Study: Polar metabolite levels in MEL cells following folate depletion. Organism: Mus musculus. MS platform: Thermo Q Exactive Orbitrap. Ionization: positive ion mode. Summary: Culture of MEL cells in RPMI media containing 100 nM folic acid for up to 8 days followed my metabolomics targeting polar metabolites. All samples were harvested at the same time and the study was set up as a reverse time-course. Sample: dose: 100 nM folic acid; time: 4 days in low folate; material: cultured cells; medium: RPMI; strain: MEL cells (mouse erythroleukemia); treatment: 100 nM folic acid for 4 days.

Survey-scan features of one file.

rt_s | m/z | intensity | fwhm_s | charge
580 | 290.080 | 2.1e5 | 14 | -
580 | 307.083 | 1.3e5 | 7 | -
580 | 216.993 | 1.3e5 | 14 | -
580 | 348.044 | 1.2e5 | 9 | -
580 | 266.122 | 8.8e4 | 11 | -
581 | 482.107 | 3.8e5 | 14 | -
581 | 326.108 | 2.2e5 | 11 | -
581 | 391.181 | 1.2e5 | 9 | -
582 | 162.022 | 7.7e5 | 11 | -
582 | 376.042 | 7.0e5 | 24 | -
582 | 282.081 | 5.5e5 | 6 | -
582 | 506.092 | 5.3e5 | 8 | 1
582 | 77.022 | 5.2e5 | 14 | -
582 | 384.114 | 5.2e5 | 10 | -
582 | 522.070 | 4.2e5 | 9 | -
582 | 291.064 | 3.3e5 | 11 | -
582 | 144.066 | 3.3e5 | 20 | -
582 | 245.059 | 2.7e5 | 11 | -
582 | 312.090 | 2.7e5 | 11 | -
582 | 370.004 | 2.6e5 | 9 | -
582 | 291.640 | 2.4e5 | 10 | -
582 | 466.100 | 1.6e5 | 7 | -
583 | 372.001 | 8.0e4 | 11 | -
584 | 637.157 | 6.9e5 | 9 | -
584 | 508.110 | 4.8e5 | 9 | 1
584 | 76.020 | 4.1e5 | 16 | -
584 | 202.180 | 3.2e5 | 7 | -
584 | 333.076 | 2.4e5 | 9 | -
584 | 309.128 | 2.3e5 | 10 | -
584 | 282.062 | 1.7e5 | 7 | -
584 | 382.074 | 1.5e5 | 7 | -
585 | 523.147 | 7.0e5 | 10 | 1
585 | 519.178 | 1.7e5 | 14 | -
585 | 332.077 | 5.5e4 | 14 | -
587 | 110.057 | 5.2e5 | 9 | -
587 | 85.047 | 4.8e5 | 9 | -
587 | 522.093 | 2.5e5 | 7 | -
587 | 279.686 | 2.1e5 | 5 | -
587 | 494.161 | 1.9e5 | 9 | -
587 | 256.012 | 1.9e5 | 9 | -
